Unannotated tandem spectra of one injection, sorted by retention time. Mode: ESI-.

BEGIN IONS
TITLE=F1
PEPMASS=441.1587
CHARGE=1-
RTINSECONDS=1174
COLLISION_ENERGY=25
202.0500 8
202.0788 100
202.1012 10
END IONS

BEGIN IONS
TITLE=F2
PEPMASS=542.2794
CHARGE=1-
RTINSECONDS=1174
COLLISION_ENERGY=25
202.0788 100
202.1013 10
462.3237 9
542.2812 18
END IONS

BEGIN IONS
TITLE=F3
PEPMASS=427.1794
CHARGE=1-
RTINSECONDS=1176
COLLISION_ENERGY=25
202.0443 4
202.0788 100
202.1011 10
202.1075 4
END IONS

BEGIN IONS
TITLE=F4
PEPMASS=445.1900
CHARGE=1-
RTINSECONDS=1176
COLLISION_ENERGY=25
202.0788 100
202.1012 10
202.1078 5
202.8881 4
445.1900 55
END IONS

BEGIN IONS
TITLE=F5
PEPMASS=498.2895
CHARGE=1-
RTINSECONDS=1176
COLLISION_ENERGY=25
202.0437 6
202.0788 100
202.1011 11
202.1076 6
498.2903 30
END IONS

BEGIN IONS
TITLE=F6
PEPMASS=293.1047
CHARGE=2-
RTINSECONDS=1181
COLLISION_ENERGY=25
202.0788 100
202.1012 11
202.1074 5
293.1051 6
END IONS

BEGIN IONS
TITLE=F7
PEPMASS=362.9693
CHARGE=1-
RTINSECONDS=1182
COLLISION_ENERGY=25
118.9925 18
168.9893 55
202.0499 10
202.0788 100
202.1012 10
318.9796 60
319.9829 4
END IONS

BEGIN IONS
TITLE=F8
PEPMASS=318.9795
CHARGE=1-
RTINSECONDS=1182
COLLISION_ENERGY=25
118.9923 41
168.9893 100
202.0788 68
202.1009 7
202.1075 4
318.9798 75
END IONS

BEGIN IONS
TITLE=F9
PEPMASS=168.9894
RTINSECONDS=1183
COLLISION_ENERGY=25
60.1945 2
61.7013 3
64.2050 2
87.4324 2
97.9627 2
116.6297 2
129.3181 2
141.4144 3
146.7174 2
149.9387 2
168.9893 100
END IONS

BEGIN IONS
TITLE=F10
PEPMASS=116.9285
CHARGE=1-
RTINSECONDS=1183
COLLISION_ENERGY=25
73.0291 20
99.9254 52
116.9282 100
END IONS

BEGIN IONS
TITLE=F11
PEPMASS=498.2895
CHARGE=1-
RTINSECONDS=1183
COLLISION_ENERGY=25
202.0443 5
202.0788 100
202.1012 11
202.1074 5
END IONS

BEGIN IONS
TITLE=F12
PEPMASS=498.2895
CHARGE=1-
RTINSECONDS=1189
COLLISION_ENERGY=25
202.0498 8
202.0788 100
202.1012 10
END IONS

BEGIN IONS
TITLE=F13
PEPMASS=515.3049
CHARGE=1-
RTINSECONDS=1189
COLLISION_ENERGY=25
202.0434 5
202.0788 100
202.1010 9
202.1080 5
515.3063 26
END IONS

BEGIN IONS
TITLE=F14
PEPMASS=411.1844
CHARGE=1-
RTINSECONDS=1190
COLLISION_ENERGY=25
96.9598 8
202.0788 46
202.1009 5
202.1074 3
411.1849 100
END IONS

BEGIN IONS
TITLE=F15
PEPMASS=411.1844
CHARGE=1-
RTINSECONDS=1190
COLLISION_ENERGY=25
96.9598 13
202.0788 75
202.1011 9
202.1075 4
411.1849 100
END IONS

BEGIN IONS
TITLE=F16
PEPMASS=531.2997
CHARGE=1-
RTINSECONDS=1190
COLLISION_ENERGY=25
202.0502 2
202.0788 24
202.1011 2
531.2998 100
END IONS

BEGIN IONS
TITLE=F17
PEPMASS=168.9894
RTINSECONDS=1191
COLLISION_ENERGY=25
74.1089 3
101.9139 3
155.0819 3
168.9893 100
END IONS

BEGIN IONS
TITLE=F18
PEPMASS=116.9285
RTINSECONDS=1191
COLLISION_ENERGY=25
73.0291 18
99.9255 54
116.9282 100
END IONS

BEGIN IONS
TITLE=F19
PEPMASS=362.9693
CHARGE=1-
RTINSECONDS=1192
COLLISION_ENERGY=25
118.9923 22
168.9893 57
202.0788 100
202.1009 11
202.1075 6
318.9798 43
END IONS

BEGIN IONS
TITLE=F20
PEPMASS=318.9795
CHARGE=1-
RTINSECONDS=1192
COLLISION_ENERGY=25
118.9923 39
168.9893 100
202.0788 63
202.1012 7
318.9798 81
END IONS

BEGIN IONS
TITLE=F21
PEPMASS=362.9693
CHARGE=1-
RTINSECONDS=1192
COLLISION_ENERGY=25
118.9924 11
168.9893 34
202.0788 100
202.1012 11
202.1075 7
318.9798 30
END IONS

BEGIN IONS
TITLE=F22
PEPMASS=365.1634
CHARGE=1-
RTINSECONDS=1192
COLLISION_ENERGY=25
80.9648 33
202.0788 100
202.1012 10
202.1077 5
365.1643 26
END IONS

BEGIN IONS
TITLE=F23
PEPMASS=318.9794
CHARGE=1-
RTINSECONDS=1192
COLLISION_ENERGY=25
118.9923 42
168.9893 97
169.9927 4
202.0788 100
202.1010 10
202.1078 6
318.9798 70
END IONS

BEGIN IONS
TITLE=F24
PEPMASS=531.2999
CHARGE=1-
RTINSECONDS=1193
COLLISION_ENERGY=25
202.0434 4
202.0502 7
202.0788 100
202.1013 9
202.1074 4
END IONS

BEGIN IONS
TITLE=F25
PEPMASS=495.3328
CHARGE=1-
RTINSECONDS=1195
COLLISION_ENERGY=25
202.0788 100
202.1010 9
202.1077 5
449.3283 11
END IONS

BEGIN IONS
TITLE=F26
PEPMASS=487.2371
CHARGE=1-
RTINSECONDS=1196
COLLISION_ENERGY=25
202.0442 2
202.0498 3
202.0788 29
202.1012 3
487.2372 100
END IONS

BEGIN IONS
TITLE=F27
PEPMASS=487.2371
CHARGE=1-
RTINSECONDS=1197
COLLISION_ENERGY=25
202.0500 6
202.0788 67
202.1013 6
487.2372 100
END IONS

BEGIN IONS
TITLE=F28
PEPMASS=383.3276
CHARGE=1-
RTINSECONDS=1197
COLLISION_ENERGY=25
145.0982 5
202.0788 100
202.1010 9
202.1075 5
383.3275 32
END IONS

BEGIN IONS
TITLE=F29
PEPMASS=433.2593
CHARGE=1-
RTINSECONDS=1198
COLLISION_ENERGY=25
202.0496 8
202.0788 100
202.1013 10
388.2584 4
389.2700 20
390.2740 4
END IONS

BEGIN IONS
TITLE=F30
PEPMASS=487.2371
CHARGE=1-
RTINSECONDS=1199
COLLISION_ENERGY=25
202.0788 100
202.1011 9
202.1075 4
END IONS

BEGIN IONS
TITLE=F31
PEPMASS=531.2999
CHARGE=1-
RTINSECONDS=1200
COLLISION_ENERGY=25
202.0502 1
202.0788 14
202.1011 1
531.2998 100
END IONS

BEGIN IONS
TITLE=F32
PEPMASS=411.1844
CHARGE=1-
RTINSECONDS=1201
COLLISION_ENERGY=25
96.9598 7
202.0500 2
202.0788 29
202.1011 3
202.1137 1
411.1849 100
END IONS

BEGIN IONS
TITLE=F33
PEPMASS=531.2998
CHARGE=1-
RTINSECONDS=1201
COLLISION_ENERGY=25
96.9599 4
202.0438 2
202.0501 3
202.0788 42
202.1013 4
202.1073 2
531.2999 100
END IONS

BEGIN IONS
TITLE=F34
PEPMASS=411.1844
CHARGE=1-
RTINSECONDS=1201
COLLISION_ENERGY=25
96.9598 12
202.0444 2
202.0498 3
202.0788 58
202.0960 7
202.1008 5
202.1075 3
411.1849 100
END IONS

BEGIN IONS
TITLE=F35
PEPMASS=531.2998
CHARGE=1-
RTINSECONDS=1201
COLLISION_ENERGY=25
202.0498 8
202.0788 100
202.1011 10
END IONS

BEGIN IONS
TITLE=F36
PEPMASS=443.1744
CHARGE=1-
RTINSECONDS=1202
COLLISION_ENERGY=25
202.0442 4
202.0501 6
202.0788 100
202.1011 10
202.1075 4
443.1751 21
END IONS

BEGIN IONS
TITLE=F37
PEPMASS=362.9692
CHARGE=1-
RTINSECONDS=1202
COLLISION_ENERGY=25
118.9923 16
168.9893 54
202.0788 100
202.1010 11
202.1077 6
318.9797 60
END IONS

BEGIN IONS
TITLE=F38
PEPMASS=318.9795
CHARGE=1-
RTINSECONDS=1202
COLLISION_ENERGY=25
118.9923 43
168.9893 100
202.0437 4
202.0788 72
202.1009 8
318.9798 82
END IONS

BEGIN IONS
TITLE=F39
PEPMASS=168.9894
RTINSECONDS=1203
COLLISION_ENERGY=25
79.0357 2
79.9376 3
109.9556 2
112.9214 2
168.9893 100
END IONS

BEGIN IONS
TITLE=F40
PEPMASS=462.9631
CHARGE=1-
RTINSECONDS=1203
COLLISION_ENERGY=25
202.0788 100
202.1012 10
202.1074 5
END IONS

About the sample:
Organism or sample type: Homo sapiens
MS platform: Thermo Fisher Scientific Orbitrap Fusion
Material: infant stool
Clinical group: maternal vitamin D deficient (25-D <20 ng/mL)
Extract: methanol
Sample: vitamin d status: Low; chromatography: Reversed phase; Phenomenex Luna C18 (100 mm x 1 mm, 3-micron, 100 angstrom Pore); sample source: Infant Stool MS Ionization
Title: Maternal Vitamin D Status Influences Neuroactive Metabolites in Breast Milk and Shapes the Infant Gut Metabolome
